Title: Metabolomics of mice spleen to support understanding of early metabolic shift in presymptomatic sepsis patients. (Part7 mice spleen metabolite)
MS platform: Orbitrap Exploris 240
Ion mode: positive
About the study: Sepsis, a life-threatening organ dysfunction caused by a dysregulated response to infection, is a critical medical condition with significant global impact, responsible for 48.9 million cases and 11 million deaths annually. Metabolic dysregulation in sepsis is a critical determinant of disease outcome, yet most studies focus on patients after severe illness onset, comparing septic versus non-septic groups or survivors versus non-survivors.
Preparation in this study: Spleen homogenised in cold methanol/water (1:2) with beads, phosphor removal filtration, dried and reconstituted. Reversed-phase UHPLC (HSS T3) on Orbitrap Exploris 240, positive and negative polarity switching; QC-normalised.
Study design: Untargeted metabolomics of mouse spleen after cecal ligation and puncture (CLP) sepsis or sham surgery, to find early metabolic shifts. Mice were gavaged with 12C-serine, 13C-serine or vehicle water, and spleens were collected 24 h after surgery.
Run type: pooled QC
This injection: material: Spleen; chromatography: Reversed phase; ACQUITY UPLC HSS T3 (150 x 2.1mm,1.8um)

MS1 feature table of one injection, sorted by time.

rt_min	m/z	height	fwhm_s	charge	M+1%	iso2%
7.28	163.061	8.7e5	3	-	-	-
7.28	151.112	8.0e5	3	-	-	-
7.28	179.961	6.4e5	3	-	-	-
7.28	133.101	6.3e5	3	-	-	-
7.28	223.130	6.1e5	3	-	-	-
7.28	93.070	5.0e5	3	-	-	-
7.28	133.065	3.3e5	3	-	-	-
7.28	201.089	2.9e5	3	-	-	-
7.28	142.123	2.8e5	3	-	-	-
7.29	231.207	2.3e6	3	-	-	-
7.29	225.043	2.1e6	3	-	-	-
7.29	651.871	1.3e6	3	2	67	-
7.29	211.094	9.1e5	3	-	-	-
7.29	265.035	7.4e5	3	-	-	-
7.29	189.112	6.5e5	3	-	-	-
7.29	203.128	5.5e5	3	-	-	-
7.29	202.144	5.4e5	3	-	-	-
7.29	171.102	5.4e5	3	-	-	-
7.29	834.440	4.4e5	3	-	-	-
7.29	183.102	4.2e5	7	-	-	-
7.29	227.022	4.2e5	3	-	-	-
7.29	123.117	3.5e5	11	-	-	-
7.29	834.691	3.5e5	5	-	-	-
7.30	367.238	2.3e6	3	-	-	-
7.30	725.380	8.2e5	5	3	115	-
7.30	842.052	6.5e5	3	-	-	-
7.30	842.251	5.6e5	3	-	-	-
7.30	841.852	5.6e5	4	-	-	-
7.30	842.452	5.1e5	3	-	-	-
7.30	149.060	4.8e5	3	-	-	-
7.31	204.105	7.7e5	3	-	-	-
7.31	227.091	4.6e5	3	-	-	-
7.31	226.191	3.7e5	3	-	-	-
7.31	195.138	3.6e5	8	-	-	-
7.32	101.096	1.9e6	3	-	-	-
7.32	227.125	1.3e6	4	-	-	-
7.32	185.115	1.0e6	3	-	-	-
7.32	155.107	8.4e5	7	-	-	-
7.32	83.086	5.1e5	4	-	-	-
7.32	173.117	4.0e5	7	-	-	-
7.32	109.101	3.7e5	17	-	-	-
7.32	154.123	3.2e5	5	-	-	-
7.33	172.133	1.5e6	4	-	-	-
7.33	195.099	5.7e5	7	-	-	-
7.34	213.160	8.3e5	3	-	-	-
7.34	213.149	2.9e5	7	-	-	-
7.35	129.091	7.9e5	3	-	-	-
7.36	198.149	1.1e6	3	-	-	-
7.36	780.400	8.1e5	3	-	-	-
7.38	780.200	1.1e6	4	-	-	-
7.38	779.999	9.4e5	3	-	-	-
7.38	177.127	7.9e5	3	-	-	-
7.38	780.601	6.8e5	3	-	-	-
7.38	186.149	5.3e5	4	-	-	-
7.38	974.746	3.2e5	3	-	-	-
7.39	255.207	2.7e6	3	-	-	-
7.39	89.071	1.6e6	3	-	-	-
7.39	236.907	2.7e5	19	-	-	-
7.40	222.146	2.1e6	3	-	-	-
7.40	183.138	1.2e6	4	-	-	-
7.40	207.159	8.0e5	3	-	-	-
7.40	840.217	6.6e5	4	-	-	-
7.40	201.149	6.3e5	3	-	-	-
7.40	85.065	3.9e5	3	-	-	-
7.40	199.180	2.8e5	7	-	-	-
7.41	261.127	2.4e6	3	-	-	-
7.41	225.043	1.5e6	3	-	-	-
7.41	95.085	1.2e6	3	-	-	-
7.41	289.212	1.1e6	3	-	-	-
7.42	479.321	1.1e6	3	-	-	-
7.43	767.065	2.4e6	4	-	-	-
7.43	767.137	2.3e6	4	-	-	-
7.43	766.878	2.2e6	4	1	65	-
7.43	862.820	2.0e6	4	-	-	-
7.43	796.333	2.0e6	5	-	-	-
7.43	350.181	1.9e6	3	-	-	-
7.43	767.175	1.9e6	3	-	-	-
7.43	739.668	1.8e6	3	-	-	-
7.43	862.735	1.7e6	5	-	-	-
7.43	862.904	1.6e6	3	-	-	-
7.43	767.287	1.5e6	5	-	-	-
7.43	739.741	1.3e6	3	-	-	-
7.43	796.294	1.2e6	3	-	-	-
7.43	796.760	1.1e6	4	-	-	-
7.43	796.720	1.0e6	3	2	121	-
7.43	766.397	9.0e5	4	-	-	-
7.43	767.841	8.3e5	5	-	-	-
7.43	797.909	8.1e5	5	-	-	-
7.43	769.950	4.9e5	5	-	-	-
7.44	766.916	2.8e6	4	-	-	-
7.44	796.489	2.8e6	3	-	-	-
7.44	828.227	2.7e6	3	1	24	-
7.44	796.642	2.6e6	3	-	-	-
7.44	828.268	2.6e6	3	-	-	-
7.44	828.387	2.1e6	4	-	-	-
7.44	828.428	2.1e6	4	-	-	-
7.44	862.778	1.8e6	3	-	-	-
7.44	739.705	1.8e6	4	-	-	-
7.44	862.864	1.7e6	5	-	-	-
7.44	739.597	1.6e6	3	-	-	-
7.44	739.776	1.6e6	4	-	-	-
7.44	828.146	1.4e6	3	-	-	-
7.44	767.250	1.3e6	3	-	-	-
7.44	739.813	1.3e6	3	-	-	-
7.44	739.526	1.1e6	3	-	-	-
7.44	798.450	1.1e6	4	-	-	-
7.44	828.549	1.1e6	4	-	-	-
7.44	739.848	1.1e6	4	-	-	-
7.44	798.526	1.1e6	4	-	-	-
7.44	714.234	9.3e5	4	-	-	-
7.44	900.291	8.9e5	3	-	-	-
7.44	900.380	8.9e5	5	-	-	-
7.44	767.806	8.9e5	5	-	-	-
7.44	815.295	8.5e5	3	-	-	-
7.44	765.400	7.8e5	3	-	-	-
7.44	714.058	7.1e5	5	-	-	-
7.44	828.945	6.1e5	3	-	-	-
7.44	769.026	5.4e5	7	-	-	-
7.45	651.753	2.3e6	3	-	-	-
7.45	814.439	2.1e6	3	2	142	-
7.45	828.186	2.0e6	3	-	-	-
7.45	796.373	1.9e6	5	1	51	-
7.45	862.652	1.9e6	3	1	28	-
7.45	652.355	1.7e6	3	-	-	-
7.45	828.469	1.5e6	5	-	-	-
7.45	767.691	1.2e6	3	-	-	-
7.45	652.555	1.1e6	3	-	-	-
7.45	767.655	9.5e5	3	-	-	-
7.45	740.382	6.7e5	3	-	-	-
7.45	773.639	5.5e5	5	-	-	-
7.46	565.711	2.6e6	3	-	-	-
7.46	566.313	2.1e6	3	-	-	-
7.46	798.715	1.1e6	4	-	-	-
7.46	942.177	1.0e6	3	3	157	-
7.46	828.668	4.5e5	6	-	-	-
7.48	309.227	1.5e6	5	-	-	-
7.48	606.087	1.0e6	3	-	-	-
7.48	606.337	8.8e5	3	-	-	-
7.48	566.514	8.5e5	3	-	-	-
7.49	255.157	6.4e5	2	-	-	-
7.50	771.438	2.7e6	3	-	-	-
7.50	643.032	2.2e6	3	-	-	-
7.50	770.635	2.1e6	3	1	70	-
7.50	642.364	1.8e6	3	-	-	-
7.50	167.107	4.5e5	14	-	-	-
7.50	170.118	3.0e5	17	-	-	-
7.51	563.510	2.7e6	3	-	-	-
7.51	717.115	1.5e6	3	-	-	-
7.51	709.129	1.5e6	3	-	-	-
7.51	717.365	1.2e6	3	-	-	-
7.51	78.155	1.1e6	3	-	-	-
7.51	708.879	9.7e5	2	-	-	-
7.51	717.614	6.5e5	3	-	-	-
7.51	944.837	4.8e5	3	3	169	-
7.52	965.744	2.2e6	3	-	-	-
7.52	965.493	2.1e6	3	2	84	-
7.52	966.245	1.2e6	3	-	-	-
7.52	772.797	9.6e5	3	-	-	-
7.52	965.243	8.6e5	3	-	-	-
7.52	856.803	8.1e5	3	3	86	-
7.53	293.196	4.6e5	3	-	-	-
7.54	101.060	2.8e5	15	-	-	-
7.55	88.021	5.3e5	3	-	-	-
7.55	230.175	3.5e5	3	-	-	-
7.56	212.165	1.2e6	5	-	-	-
7.57	236.072	1.8e6	3	-	-	-
7.57	158.027	1.8e6	3	-	-	-
7.57	141.000	4.6e5	3	-	-	-
7.57	596.364	3.5e5	3	-	-	-
7.59	214.180	2.0e6	3	-	-	-
7.59	236.162	9.0e5	3	-	-	-
7.59	197.151	8.3e5	3	-	-	-
7.59	109.065	5.8e5	3	-	-	-
7.59	640.391	4.5e5	3	-	-	-
7.59	83.086	4.3e5	4	-	-	-
7.59	151.112	4.3e5	4	-	-	-
7.60	287.149	2.2e6	3	-	-	-
7.60	347.170	1.1e6	3	-	-	-
7.60	268.188	8.7e5	3	-	-	-
7.60	891.490	5.9e5	3	3	81	-
7.60	684.417	4.9e5	3	-	-	-
7.60	227.127	3.3e5	11	-	-	-
7.60	179.143	3.1e5	7	-	-	-
7.61	207.138	2.4e6	3	-	-	-
7.61	247.130	8.6e5	2	-	-	-
7.62	203.128	1.4e6	3	-	-	-
7.62	216.196	8.3e5	2	-	-	-
7.62	439.278	6.3e5	3	-	-	-
7.62	417.265	4.9e5	3	-	-	-
7.62	225.110	4.8e5	3	-	-	-
7.62	669.119	4.7e5	3	2	103	-
7.62	238.178	4.5e5	3	-	-	-
7.62	217.143	4.2e5	3	-	-	-
7.62	185.117	3.9e5	9	-	-	-
7.63	181.122	1.1e6	3	-	-	-
7.63	483.304	8.9e5	3	-	-	-
7.63	461.291	7.5e5	3	-	-	-
7.63	669.369	6.3e5	3	-	-	-
7.63	685.714	3.8e5	3	3	84	-
7.63	743.417	3.2e5	4	3	74	-
